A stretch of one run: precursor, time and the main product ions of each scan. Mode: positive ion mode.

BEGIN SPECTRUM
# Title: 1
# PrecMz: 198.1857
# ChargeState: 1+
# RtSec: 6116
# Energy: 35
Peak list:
- mz[68.9313]=40
- mz[71.9448]=5
- mz[78.9814]=13
- mz[80.9684]=31
- mz[82.9858]=45
- mz[84.9291]=5
- mz[85.9404]=8
- mz[95.0505]=61
- mz[95.9822]=9
- mz[96.9899]=100
- mz[99.1090]=6
- mz[100.0279]=41
- mz[107.0491]=66
- mz[109.1390]=20
- mz[121.0424]=60
- mz[123.9126]=64
- mz[128.0672]=44
- mz[135.0845]=15
- mz[137.9628]=21
- mz[138.9321]=14
- mz[152.0672]=6
- mz[154.0701]=9
- mz[156.1622]=12
- mz[163.1614]=19
- mz[179.9945]=44
- mz[181.1273]=33
END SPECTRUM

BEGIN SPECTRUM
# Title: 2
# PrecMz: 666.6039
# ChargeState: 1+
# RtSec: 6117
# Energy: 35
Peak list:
- mz[285.0181]=5
- mz[323.2963]=6
- mz[350.3932]=5
- mz[369.4394]=4
- mz[386.1991]=5
- mz[415.2742]=6
- mz[427.5162]=4
- mz[431.3373]=7
- mz[439.1306]=8
- mz[440.1555]=6
- mz[497.7413]=6
- mz[597.4379]=10
- mz[618.5761]=8
- mz[623.7108]=8
- mz[625.4631]=14
- mz[632.0496]=5
- mz[636.5573]=5
- mz[649.5198]=100
- mz[650.6551]=14
END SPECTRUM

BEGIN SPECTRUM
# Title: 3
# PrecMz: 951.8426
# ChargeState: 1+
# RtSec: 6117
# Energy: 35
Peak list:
- mz[329.2399]=12
- mz[431.1541]=21
- mz[433.3091]=4
- mz[441.4258]=10
- mz[699.4005]=4
- mz[702.1436]=6
- mz[787.4950]=5
- mz[831.1630]=19
- mz[934.4436]=5
- mz[935.5000]=96
- mz[936.9172]=100
END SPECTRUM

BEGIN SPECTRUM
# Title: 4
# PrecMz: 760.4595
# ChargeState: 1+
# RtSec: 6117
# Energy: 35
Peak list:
- mz[234.8271]=5
- mz[265.0212]=15
- mz[313.0457]=7
- mz[373.2099]=6
- mz[463.3869]=5
- mz[546.3604]=8
- mz[593.4278]=4
- mz[611.3842]=5
- mz[639.2518]=9
- mz[655.4272]=10
- mz[741.8864]=7
- mz[743.3095]=100
END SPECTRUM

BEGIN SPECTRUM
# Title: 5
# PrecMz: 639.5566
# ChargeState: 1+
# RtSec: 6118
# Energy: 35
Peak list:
- mz[187.8426]=6
- mz[189.8890]=8
- mz[200.8485]=10
- mz[264.9985]=7
- mz[361.4320]=10
- mz[370.0731]=6
- mz[371.3345]=11
- mz[372.3589]=12
- mz[373.3417]=35
- mz[375.3335]=7
- mz[390.3796]=8
- mz[391.2099]=10
- mz[407.1652]=15
- mz[408.2145]=6
- mz[408.8341]=7
- mz[431.5222]=7
- mz[433.1960]=7
- mz[449.9219]=6
- mz[469.3979]=6
- mz[489.1002]=7
- mz[554.4576]=8
- mz[563.2576]=6
- mz[606.4398]=12
- mz[612.6651]=39
- mz[613.7619]=40
- mz[622.5480]=35
- mz[623.5005]=100
- mz[624.6171]=24
END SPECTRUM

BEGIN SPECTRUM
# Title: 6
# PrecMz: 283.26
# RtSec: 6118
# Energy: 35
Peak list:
- mz[96.8926]=8
- mz[100.9657]=6
- mz[115.0026]=26
- mz[135.0974]=5
- mz[150.9746]=6
- mz[199.0533]=5
- mz[213.1447]=6
- mz[224.8892]=6
- mz[247.1644]=35
- mz[265.1381]=100
END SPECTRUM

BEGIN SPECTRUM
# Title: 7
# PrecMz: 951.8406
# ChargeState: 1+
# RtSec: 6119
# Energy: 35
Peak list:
- mz[431.2368]=17
- mz[447.1341]=4
- mz[509.3517]=4
- mz[602.3602]=14
- mz[667.2174]=5
- mz[683.0726]=5
- mz[701.3685]=9
- mz[738.1957]=6
- mz[763.8893]=8
- mz[880.1964]=6
- mz[905.2735]=11
- mz[933.6474]=6
- mz[935.8790]=100
END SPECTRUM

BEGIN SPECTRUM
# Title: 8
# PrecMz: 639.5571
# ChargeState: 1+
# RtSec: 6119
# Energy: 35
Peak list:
- mz[191.2473]=9
- mz[321.2581]=8
- mz[352.9188]=9
- mz[371.1896]=21
- mz[372.4171]=45
- mz[374.3777]=8
- mz[375.3450]=24
- mz[389.2634]=32
- mz[390.2519]=58
- mz[391.2593]=18
- mz[409.0103]=9
- mz[422.4144]=10
- mz[435.4569]=8
- mz[480.4947]=10
- mz[487.2978]=11
- mz[539.0298]=10
- mz[554.6646]=13
- mz[563.3957]=10
- mz[565.1065]=17
- mz[572.7394]=8
- mz[581.5778]=19
- mz[605.6581]=8
- mz[606.6362]=14
- mz[612.5331]=29
- mz[613.6027]=32
- mz[622.6729]=69
- mz[623.5287]=100
- mz[624.5836]=31
END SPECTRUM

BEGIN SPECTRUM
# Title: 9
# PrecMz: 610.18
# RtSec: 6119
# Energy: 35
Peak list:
- mz[267.0255]=7
- mz[281.2841]=10
- mz[355.0991]=100
- mz[371.0154]=5
- mz[448.2065]=8
- mz[522.4426]=5
- mz[591.6968]=29
- mz[592.5089]=6
END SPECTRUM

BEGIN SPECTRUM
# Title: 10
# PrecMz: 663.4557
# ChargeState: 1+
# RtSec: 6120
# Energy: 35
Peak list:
- mz[475.9078]=4
- mz[531.5970]=4
- mz[551.4279]=64
- mz[607.3430]=100
- mz[644.9029]=5
- mz[645.6262]=9
END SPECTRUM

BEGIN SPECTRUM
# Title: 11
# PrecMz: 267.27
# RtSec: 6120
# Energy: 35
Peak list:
- mz[94.9885]=4
- mz[97.0773]=13
- mz[108.9353]=11
- mz[110.9863]=8
- mz[122.9718]=13
- mz[137.0912]=7
- mz[151.1708]=8
- mz[165.0341]=9
- mz[170.8962]=4
- mz[179.0566]=8
- mz[211.1436]=5
- mz[249.2603]=100
END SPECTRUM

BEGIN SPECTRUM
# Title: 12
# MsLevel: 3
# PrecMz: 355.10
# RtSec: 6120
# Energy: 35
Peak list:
- mz[267.0967]=100
- mz[284.9912]=34
END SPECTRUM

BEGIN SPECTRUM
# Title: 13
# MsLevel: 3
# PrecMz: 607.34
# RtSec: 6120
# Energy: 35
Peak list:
- mz[495.2865]=33
- mz[551.2836]=100
END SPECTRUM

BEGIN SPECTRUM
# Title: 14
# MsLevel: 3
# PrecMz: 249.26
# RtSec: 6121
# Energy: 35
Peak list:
- mz[59.2885]=9
- mz[78.9073]=6
- mz[80.8637]=6
- mz[95.1325]=19
- mz[99.1759]=17
- mz[109.0445]=38
- mz[110.6756]=9
- mz[121.0061]=16
- mz[122.5959]=8
- mz[123.2418]=26
- mz[124.0234]=14
- mz[135.2732]=11
- mz[136.9170]=12
- mz[143.0044]=22
- mz[150.9682]=40
- mz[152.4248]=12
- mz[165.0397]=8
- mz[183.3231]=9
- mz[193.3483]=18
- mz[206.8244]=21
- mz[221.1566]=49
- mz[231.0621]=100
END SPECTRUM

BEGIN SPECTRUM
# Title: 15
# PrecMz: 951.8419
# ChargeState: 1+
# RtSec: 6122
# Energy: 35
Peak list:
- mz[431.2659]=9
- mz[507.2738]=5
- mz[697.5572]=6
- mz[701.5914]=6
- mz[793.1255]=4
- mz[935.8979]=100
END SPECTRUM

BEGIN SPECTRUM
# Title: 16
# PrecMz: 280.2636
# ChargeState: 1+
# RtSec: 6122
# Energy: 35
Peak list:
- mz[245.1797]=42
- mz[249.0743]=25
- mz[262.2028]=6
- mz[263.2677]=100
END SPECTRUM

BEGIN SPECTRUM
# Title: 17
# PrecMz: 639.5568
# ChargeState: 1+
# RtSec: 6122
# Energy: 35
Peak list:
- mz[220.7966]=8
- mz[316.7523]=12
- mz[331.2369]=6
- mz[370.3236]=31
- mz[371.4085]=52
- mz[373.4225]=24
- mz[375.3436]=7
- mz[388.2728]=11
- mz[389.3478]=35
- mz[390.2599]=12
- mz[391.3240]=29
- mz[407.1609]=10
- mz[408.1821]=18
- mz[409.0910]=15
- mz[423.3160]=8
- mz[454.3793]=7
- mz[555.6061]=8
- mz[577.1181]=6
- mz[583.3431]=7
- mz[592.4112]=15
- mz[594.5766]=7
- mz[605.3566]=13
- mz[606.4455]=17
- mz[612.5874]=52
- mz[613.6151]=49
- mz[622.4332]=100
- mz[623.5289]=87
- mz[624.5728]=17
END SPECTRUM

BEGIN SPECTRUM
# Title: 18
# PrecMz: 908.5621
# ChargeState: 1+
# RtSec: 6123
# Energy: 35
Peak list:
- mz[314.1886]=7
- mz[417.3856]=37
- mz[432.7866]=36
- mz[433.4861]=49
- mz[441.4598]=11
- mz[520.4670]=16
- mz[523.1344]=24
- mz[583.1133]=18
- mz[619.4963]=35
- mz[633.4919]=45
- mz[659.7367]=15
- mz[699.6356]=7
- mz[784.9257]=28
- mz[787.0063]=58
- mz[822.9413]=48
- mz[891.5143]=100
END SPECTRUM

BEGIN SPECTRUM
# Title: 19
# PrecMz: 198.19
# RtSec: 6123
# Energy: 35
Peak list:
- mz[66.8803]=4
- mz[70.9367]=10
- mz[82.9476]=34
- mz[86.0247]=7
- mz[92.8660]=14
- mz[94.9970]=23
- mz[96.9684]=100
- mz[99.9661]=5
- mz[107.0296]=70
- mz[108.9742]=12
- mz[109.9652]=5
- mz[110.9368]=57
- mz[112.1414]=6
- mz[114.0291]=5
- mz[121.0892]=38
- mz[122.9855]=16
- mz[123.9406]=5
- mz[125.0132]=18
- mz[128.1172]=19
- mz[135.0150]=13
- mz[141.9970]=18
- mz[163.1871]=24
- mz[180.0605]=12
- mz[181.0563]=5
- mz[183.0340]=11
END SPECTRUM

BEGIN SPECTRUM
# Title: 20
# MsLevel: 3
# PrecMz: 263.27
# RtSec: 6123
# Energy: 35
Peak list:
- mz[108.9374]=7
- mz[121.1203]=6
- mz[161.2111]=7
- mz[189.3610]=6
- mz[245.1997]=100
END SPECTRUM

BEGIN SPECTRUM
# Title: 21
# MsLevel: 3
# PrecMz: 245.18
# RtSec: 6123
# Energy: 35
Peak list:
- mz[80.6881]=15
- mz[118.9859]=7
- mz[120.9987]=7
- mz[133.0683]=24
- mz[135.1642]=7
- mz[146.9785]=28
- mz[149.0771]=65
- mz[151.1999]=15
- mz[161.2088]=100
- mz[163.1131]=10
- mz[175.0842]=35
- mz[189.0830]=36
- mz[203.2293]=36
- mz[217.4132]=7
END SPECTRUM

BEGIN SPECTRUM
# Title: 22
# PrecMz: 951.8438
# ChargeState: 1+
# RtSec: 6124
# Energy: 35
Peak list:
- mz[431.1907]=28
- mz[683.5164]=6
- mz[701.7906]=4
- mz[707.4497]=5
- mz[737.7321]=4
- mz[810.6475]=5
- mz[935.8393]=100
END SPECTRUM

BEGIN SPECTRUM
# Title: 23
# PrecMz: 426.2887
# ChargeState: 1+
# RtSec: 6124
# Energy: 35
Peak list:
- mz[140.9153]=7
- mz[152.9695]=7
- mz[154.8941]=8
- mz[167.1489]=15
- mz[202.9960]=7
- mz[226.1777]=5
- mz[232.9467]=17
- mz[247.1516]=5
- mz[269.1608]=5
- mz[281.2635]=17
- mz[307.2757]=4
- mz[320.1393]=7
- mz[327.1894]=6
- mz[332.1871]=9
- mz[333.1118]=8
- mz[338.1403]=6
- mz[340.4026]=9
- mz[342.3714]=9
- mz[349.3420]=6
- mz[364.3607]=7
- mz[366.3293]=24
- mz[370.3770]=12
- mz[376.9803]=8
- mz[380.0787]=6
- mz[395.1054]=23
- mz[407.9941]=100
- mz[408.6756]=27
- mz[409.3112]=25
END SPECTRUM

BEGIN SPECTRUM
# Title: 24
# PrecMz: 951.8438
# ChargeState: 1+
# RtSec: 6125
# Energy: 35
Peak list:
- mz[374.3203]=8
- mz[401.1523]=4
- mz[431.2631]=29
- mz[432.9502]=18
- mz[433.6870]=8
- mz[445.4919]=5
- mz[447.9655]=7
- mz[462.5057]=8
- mz[529.6021]=24
- mz[543.0036]=10
- mz[638.1264]=6
- mz[685.6114]=8
- mz[699.8560]=8
- mz[702.2515]=8
- mz[703.5206]=10
- mz[728.4673]=5
- mz[744.8203]=8
- mz[788.4434]=7
- mz[811.7327]=8
- mz[832.3913]=44
- mz[872.6368]=5
- mz[925.2018]=6
- mz[934.6194]=9
- mz[936.6341]=79
- mz[937.9380]=100
END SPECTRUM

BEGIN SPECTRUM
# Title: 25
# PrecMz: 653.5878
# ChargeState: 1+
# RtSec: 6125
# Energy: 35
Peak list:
- mz[186.9661]=6
- mz[261.1825]=6
- mz[265.2518]=9
- mz[369.1830]=6
- mz[379.9488]=6
- mz[383.2209]=20
- mz[389.3220]=32
- mz[401.3549]=13
- mz[406.7175]=5
- mz[425.2069]=14
- mz[431.4236]=8
- mz[434.3255]=5
- mz[443.5345]=15
- mz[523.3633]=7
- mz[543.8036]=5
- mz[564.7349]=5
- mz[565.3575]=5
- mz[577.3760]=7
- mz[579.2459]=10
- mz[597.2906]=6
- mz[599.5252]=28
- mz[604.4473]=11
- mz[609.4641]=6
- mz[611.2302]=10
- mz[625.8778]=7
- mz[635.4897]=100
- mz[636.1913]=13
- mz[636.8373]=5
END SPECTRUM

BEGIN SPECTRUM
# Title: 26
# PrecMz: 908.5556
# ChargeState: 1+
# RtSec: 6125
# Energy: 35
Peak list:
- mz[253.0227]=5
- mz[311.1023]=5
- mz[331.0833]=4
- mz[477.2407]=15
- mz[551.1498]=5
- mz[641.4167]=5
- mz[644.3732]=5
- mz[787.3765]=29
- mz[820.7802]=4
- mz[858.8626]=7
- mz[865.6331]=4
- mz[872.2064]=4
- mz[889.7051]=5
- mz[891.2516]=100
END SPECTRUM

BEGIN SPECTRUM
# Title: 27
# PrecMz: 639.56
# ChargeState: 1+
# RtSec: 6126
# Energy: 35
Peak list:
- mz[189.0290]=6
- mz[313.1847]=5
- mz[327.2597]=6
- mz[369.3615]=16
- mz[371.3113]=37
- mz[373.4156]=9
- mz[386.9200]=13
- mz[388.7977]=16
- mz[389.4323]=66
- mz[406.8514]=25
- mz[467.4054]=5
- mz[509.4838]=4
- mz[539.2952]=4
- mz[558.7995]=4
- mz[583.4955]=6
- mz[607.4644]=8
- mz[611.5355]=81
- mz[620.1201]=6
- mz[621.4327]=100
- mz[622.5609]=6
END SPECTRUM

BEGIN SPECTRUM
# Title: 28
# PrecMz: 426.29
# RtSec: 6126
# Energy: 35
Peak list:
- mz[239.1848]=17
- mz[286.0613]=76
- mz[357.0199]=52
- mz[370.0652]=57
- mz[377.1291]=80
- mz[380.9693]=31
- mz[395.4386]=100
- mz[408.2960]=68
END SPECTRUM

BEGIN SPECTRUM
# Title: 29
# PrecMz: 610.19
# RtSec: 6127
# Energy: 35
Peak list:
- mz[267.0476]=14
- mz[355.0437]=100
- mz[370.9731]=11
- mz[574.5548]=12
- mz[591.7095]=37
END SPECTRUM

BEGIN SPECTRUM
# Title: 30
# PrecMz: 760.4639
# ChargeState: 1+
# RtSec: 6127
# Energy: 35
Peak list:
- mz[533.1512]=5
- mz[638.9483]=4
- mz[652.0892]=5
- mz[742.4901]=13
- mz[743.2276]=100
- mz[743.8713]=6
END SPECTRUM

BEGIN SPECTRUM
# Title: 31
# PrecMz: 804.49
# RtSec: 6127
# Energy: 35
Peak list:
- mz[265.1559]=5
- mz[309.3209]=4
- mz[330.2997]=9
- mz[373.3043]=24
- mz[441.6613]=5
- mz[473.2495]=12
- mz[477.4556]=8
- mz[479.1951]=9
- mz[523.0145]=8
- mz[537.3469]=5
- mz[538.4869]=14
- mz[548.5536]=20
- mz[567.7757]=9
- mz[591.0577]=4
- mz[596.9440]=8
- mz[655.4216]=9
- mz[683.4767]=44
- mz[699.7635]=13
- mz[701.8699]=11
- mz[732.0032]=5
- mz[755.3052]=5
- mz[759.4257]=32
- mz[773.5875]=7
- mz[786.3882]=22
- mz[787.3332]=100
END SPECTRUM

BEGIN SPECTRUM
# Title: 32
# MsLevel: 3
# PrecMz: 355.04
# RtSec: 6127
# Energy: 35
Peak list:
- mz[267.1376]=100
- mz[284.9561]=5
- mz[308.0876]=7
- mz[339.5088]=5
END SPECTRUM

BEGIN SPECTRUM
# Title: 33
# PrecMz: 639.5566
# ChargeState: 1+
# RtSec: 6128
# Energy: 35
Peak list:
- mz[203.2268]=4
- mz[232.8965]=8
- mz[249.0943]=4
- mz[359.4028]=5
- mz[369.0284]=10
- mz[369.7086]=12
- mz[371.3807]=46
- mz[373.0840]=9
- mz[383.1945]=4
- mz[389.0758]=24
- mz[406.1854]=9
- mz[407.1374]=18
- mz[425.2029]=6
- mz[534.1772]=4
- mz[589.5196]=4
- mz[608.1849]=5
- mz[611.5919]=68
- mz[621.4910]=100
- mz[622.4775]=6
END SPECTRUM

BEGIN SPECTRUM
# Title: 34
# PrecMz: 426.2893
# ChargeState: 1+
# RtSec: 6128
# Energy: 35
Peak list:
- mz[135.1151]=5
- mz[167.1894]=12
- mz[175.0652]=16
- mz[186.9745]=46
- mz[210.1340]=5
- mz[219.0362]=5
- mz[261.0251]=8
- mz[281.2514]=22
- mz[290.6960]=12
- mz[301.2961]=5
- mz[323.2307]=11
- mz[327.3065]=19
- mz[337.8048]=15
- mz[339.3102]=28
- mz[340.7436]=6
- mz[348.2882]=9
- mz[363.2173]=22
- mz[366.3120]=6
- mz[372.9668]=10
- mz[375.1214]=13
- mz[377.0346]=7
- mz[384.0962]=22
- mz[391.2399]=22
- mz[394.9860]=50
- mz[408.3971]=100
- mz[409.3468]=55
END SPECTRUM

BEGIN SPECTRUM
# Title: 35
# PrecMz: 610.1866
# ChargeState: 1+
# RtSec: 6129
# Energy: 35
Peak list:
- mz[267.0316]=21
- mz[281.0304]=17
- mz[355.1205]=100
- mz[591.4791]=31
- mz[592.7309]=11
END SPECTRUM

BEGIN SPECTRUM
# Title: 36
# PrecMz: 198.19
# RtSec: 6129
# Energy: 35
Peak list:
- mz[64.8961]=6
- mz[78.9591]=12
- mz[80.9838]=35
- mz[83.0526]=83
- mz[84.9904]=19
- mz[86.1075]=32
- mz[92.9821]=64
- mz[94.9732]=54
- mz[96.9747]=100
- mz[106.8907]=56
- mz[109.0209]=19
- mz[111.0212]=28
- mz[121.0844]=67
- mz[121.8792]=5
- mz[123.0848]=17
- mz[125.0486]=27
- mz[128.0436]=61
- mz[135.1635]=19
- mz[136.8269]=5
- mz[139.0583]=19
- mz[141.9845]=9
- mz[153.1159]=7
- mz[156.0100]=21
- mz[161.1183]=5
- mz[163.0553]=14
- mz[170.0942]=13
- mz[180.0282]=79
- mz[181.1498]=12
END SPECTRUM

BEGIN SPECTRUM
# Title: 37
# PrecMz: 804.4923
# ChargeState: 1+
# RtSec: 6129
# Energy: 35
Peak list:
- mz[286.9694]=4
- mz[359.0059]=12
- mz[419.6817]=5
- mz[443.4815]=6
- mz[444.6844]=6
- mz[523.0750]=12
- mz[551.1825]=12
- mz[552.4450]=5
- mz[656.5171]=5
- mz[683.3522]=14
- mz[699.5374]=8
- mz[700.3521]=5
- mz[707.3860]=5
- mz[763.3856]=5
- mz[785.6152]=6
- mz[786.8059]=28
- mz[787.4429]=100
END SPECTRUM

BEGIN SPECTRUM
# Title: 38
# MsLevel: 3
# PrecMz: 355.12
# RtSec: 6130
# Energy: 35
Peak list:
- mz[267.0311]=100
- mz[285.0037]=20
END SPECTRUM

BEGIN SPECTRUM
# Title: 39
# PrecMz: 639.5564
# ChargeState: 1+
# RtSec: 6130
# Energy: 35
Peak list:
- mz[191.0385]=4
- mz[205.0021]=8
- mz[229.1717]=7
- mz[327.2964]=5
- mz[341.3091]=7
- mz[369.3757]=16
- mz[371.3602]=39
- mz[389.2181]=43
- mz[404.9850]=4
- mz[406.9312]=17
- mz[452.3795]=4
- mz[501.7805]=4
- mz[525.4516]=5
- mz[551.3162]=5
- mz[579.4034]=6
- mz[583.4857]=5
- mz[590.4916]=7
- mz[608.5256]=6
- mz[611.5343]=64
- mz[621.4648]=100
- mz[622.5454]=9
END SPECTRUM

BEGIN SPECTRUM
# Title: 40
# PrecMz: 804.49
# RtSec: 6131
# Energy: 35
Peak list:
- mz[373.2941]=6
- mz[417.0438]=7
- mz[558.4445]=5
- mz[637.2346]=5
- mz[683.3281]=18
- mz[687.6548]=4
- mz[700.4484]=4
- mz[742.9258]=5
- mz[787.2964]=100
END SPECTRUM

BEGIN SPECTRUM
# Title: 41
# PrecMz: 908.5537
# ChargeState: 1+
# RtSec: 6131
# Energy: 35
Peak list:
- mz[253.2577]=15
- mz[313.2079]=6
- mz[329.1962]=11
- mz[341.1232]=7
- mz[350.9651]=4
- mz[419.4363]=7
- mz[431.1584]=5
- mz[433.2629]=5
- mz[462.9711]=7
- mz[521.2020]=10
- mz[567.1732]=14
- mz[593.3762]=9
- mz[632.4497]=7
- mz[683.5308]=10
- mz[787.1671]=33
- mz[821.1479]=7
- mz[838.8902]=12
- mz[841.1671]=9
- mz[846.3905]=8
- mz[870.5770]=10
- mz[889.7410]=19
- mz[890.8389]=30
- mz[891.5469]=100
- mz[892.6153]=5
END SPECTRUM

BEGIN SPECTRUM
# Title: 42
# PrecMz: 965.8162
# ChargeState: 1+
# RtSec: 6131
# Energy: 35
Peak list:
- mz[315.0891]=15
- mz[341.3409]=22
- mz[431.1815]=100
- mz[464.5499]=36
- mz[583.1786]=34
- mz[644.7087]=9
- mz[679.6105]=52
- mz[683.5392]=77
- mz[697.4754]=21
- mz[698.0930]=20
- mz[699.2612]=20
- mz[707.6287]=22
- mz[737.3238]=60
- mz[739.6154]=35
- mz[741.5793]=12
- mz[755.7358]=49
- mz[767.7956]=35
- mz[821.6802]=56
- mz[835.9651]=32
- mz[853.7711]=30
- mz[910.0590]=11
- mz[930.7234]=10
- mz[947.6973]=43
- mz[948.6392]=19
- mz[949.9197]=45
END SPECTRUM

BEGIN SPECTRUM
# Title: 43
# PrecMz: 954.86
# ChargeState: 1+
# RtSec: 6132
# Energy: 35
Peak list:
- mz[447.1883]=13
- mz[449.2214]=15
- mz[451.2330]=58
- mz[453.3820]=22
- mz[505.8657]=100
- mz[519.6213]=43
- mz[609.4199]=61
- mz[619.8694]=16
- mz[652.4924]=26
- mz[736.5858]=23
- mz[792.4246]=40
- mz[833.2225]=83
- mz[858.3397]=15
- mz[894.6951]=20
- mz[907.8931]=22
- mz[936.3491]=28
- mz[937.4727]=63
- mz[939.1158]=30
END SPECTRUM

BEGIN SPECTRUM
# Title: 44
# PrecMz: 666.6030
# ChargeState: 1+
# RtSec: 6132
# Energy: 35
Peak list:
- mz[266.2340]=100
- mz[276.9464]=23
- mz[346.0876]=28
- mz[407.3743]=21
- mz[415.4916]=70
- mz[434.9956]=19
- mz[500.6793]=38
- mz[553.2358]=19
- mz[554.4933]=36
- mz[557.6246]=88
- mz[559.4241]=52
- mz[562.5711]=57
- mz[576.2143]=42
- mz[580.6003]=61
- mz[584.0391]=33
- mz[587.7864]=23
- mz[590.2690]=39
- mz[596.3796]=38
- mz[609.1829]=41
- mz[610.5330]=20
- mz[611.9041]=33
- mz[617.4434]=99
- mz[621.8439]=21
- mz[630.5569]=69
- mz[631.8751]=22
- mz[635.2786]=72
- mz[648.7463]=96
- mz[649.7452]=73
END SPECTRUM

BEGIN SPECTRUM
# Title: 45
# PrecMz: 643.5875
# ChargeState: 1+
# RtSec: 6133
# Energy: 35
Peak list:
- mz[221.0489]=11
- mz[256.1174]=5
- mz[299.0941]=11
- mz[313.8000]=5
- mz[335.2361]=5
- mz[365.1946]=7
- mz[374.0862]=14
- mz[374.8179]=8
- mz[377.4674]=5
- mz[390.4031]=8
- mz[401.2776]=8
- mz[434.3777]=19
- mz[452.3906]=17
- mz[483.4996]=6
- mz[501.3446]=7
- mz[517.3973]=5
- mz[532.4245]=10
- mz[557.8688]=7
- mz[573.2007]=29
- mz[576.6234]=15
- mz[590.6362]=5
- mz[594.6391]=8
- mz[600.0031]=8
- mz[612.4244]=43
- mz[624.5931]=13
- mz[625.5173]=56
- mz[626.1751]=100
- mz[627.1497]=8
END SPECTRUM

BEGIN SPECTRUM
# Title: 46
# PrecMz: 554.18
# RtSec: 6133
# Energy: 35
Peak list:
- mz[371.1508]=11
- mz[383.3193]=6
- mz[393.0352]=6
- mz[401.1393]=6
- mz[419.2156]=20
- mz[424.3727]=6
- mz[441.1446]=5
- mz[449.3427]=11
- mz[479.4664]=5
- mz[482.2707]=4
- mz[496.6581]=7
- mz[504.5174]=8
- mz[505.2610]=9
- mz[508.3937]=4
- mz[517.4976]=5
- mz[518.4296]=9
- mz[519.3626]=5
- mz[523.1978]=39
- mz[535.5283]=9
- mz[536.5322]=43
- mz[537.3458]=100
END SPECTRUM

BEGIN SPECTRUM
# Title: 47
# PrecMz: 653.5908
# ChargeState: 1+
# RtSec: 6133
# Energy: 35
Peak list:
- mz[201.1453]=10
- mz[257.2555]=5
- mz[369.2856]=5
- mz[383.4701]=16
- mz[385.2991]=6
- mz[389.1636]=12
- mz[401.4595]=21
- mz[425.3995]=10
- mz[443.4147]=5
- mz[471.5546]=4
- mz[524.5875]=6
- mz[582.0889]=5
- mz[591.4094]=7
- mz[597.6843]=9
- mz[599.5304]=18
- mz[611.6923]=7
- mz[625.2490]=7
- mz[635.0458]=9
- mz[635.6989]=100
- mz[636.6843]=7
END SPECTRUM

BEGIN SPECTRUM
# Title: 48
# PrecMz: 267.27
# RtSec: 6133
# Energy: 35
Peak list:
- mz[82.8663]=8
- mz[95.0990]=23
- mz[97.0768]=7
- mz[109.1050]=24
- mz[123.1056]=7
- mz[124.9011]=8
- mz[137.0993]=7
- mz[139.1053]=6
- mz[151.0682]=11
- mz[152.9171]=24
- mz[165.2057]=19
- mz[166.9015]=10
- mz[179.1862]=12
- mz[193.2251]=10
- mz[211.1821]=7
- mz[231.2935]=19
- mz[249.2425]=100
- mz[251.0593]=7
END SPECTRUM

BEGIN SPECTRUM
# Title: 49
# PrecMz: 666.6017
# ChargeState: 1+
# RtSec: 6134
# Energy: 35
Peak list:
- mz[269.9839]=29
- mz[309.3417]=42
- mz[325.7252]=10
- mz[354.1848]=31
- mz[367.3815]=26
- mz[401.0710]=10
- mz[440.8265]=20
- mz[465.1587]=16
- mz[465.8105]=8
- mz[492.5165]=15
- mz[511.0074]=9
- mz[528.2245]=12
- mz[565.7890]=25
- mz[576.2641]=7
- mz[577.5502]=38
- mz[582.5714]=15
- mz[586.5008]=32
- mz[589.3016]=10
- mz[596.4796]=39
- mz[610.2255]=43
- mz[617.1435]=21
- mz[620.5649]=26
- mz[625.4128]=32
- mz[630.9341]=13
- mz[635.8422]=31
- mz[647.5387]=12
- mz[648.5422]=100
- mz[649.6968]=11
END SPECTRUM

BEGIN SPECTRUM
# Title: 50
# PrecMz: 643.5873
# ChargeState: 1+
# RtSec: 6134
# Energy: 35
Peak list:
- mz[265.0557]=6
- mz[268.3131]=6
- mz[336.7280]=6
- mz[368.3071]=4
- mz[375.3311]=10
- mz[391.2108]=13
- mz[421.2967]=6
- mz[434.3607]=9
- mz[488.9252]=7
- mz[507.2542]=5
- mz[529.3920]=5
- mz[573.2639]=5
- mz[576.4892]=9
- mz[580.6155]=8
- mz[583.7249]=7
- mz[594.0096]=5
- mz[608.3214]=12
- mz[611.5765]=6
- mz[612.4930]=10
- mz[624.1561]=11
- mz[625.5510]=100
- mz[626.3779]=62
END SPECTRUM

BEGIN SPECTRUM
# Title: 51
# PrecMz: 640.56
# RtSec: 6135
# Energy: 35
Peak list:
- mz[194.9930]=12
- mz[215.9537]=5
- mz[248.9389]=8
- mz[341.4081]=8
- mz[353.7955]=24
- mz[369.2611]=21
- mz[370.2665]=17
- mz[371.3044]=29
- mz[389.3828]=49
- mz[390.3924]=31
- mz[402.2563]=5
- mz[407.8773]=5
- mz[425.3840]=11
- mz[431.3300]=17
- mz[444.8346]=9
- mz[473.4019]=6
- mz[482.5565]=7
- mz[530.4870]=6
- mz[554.6467]=6
- mz[559.9079]=17
- mz[564.3492]=23
- mz[587.5407]=17
- mz[612.8768]=6
- mz[621.8127]=81
- mz[622.4921]=100
- mz[623.3091]=28
END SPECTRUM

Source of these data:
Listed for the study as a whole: food metagenome, blank sample
Acquired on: LTQ-FT (Thermo Fisher Scientific)
This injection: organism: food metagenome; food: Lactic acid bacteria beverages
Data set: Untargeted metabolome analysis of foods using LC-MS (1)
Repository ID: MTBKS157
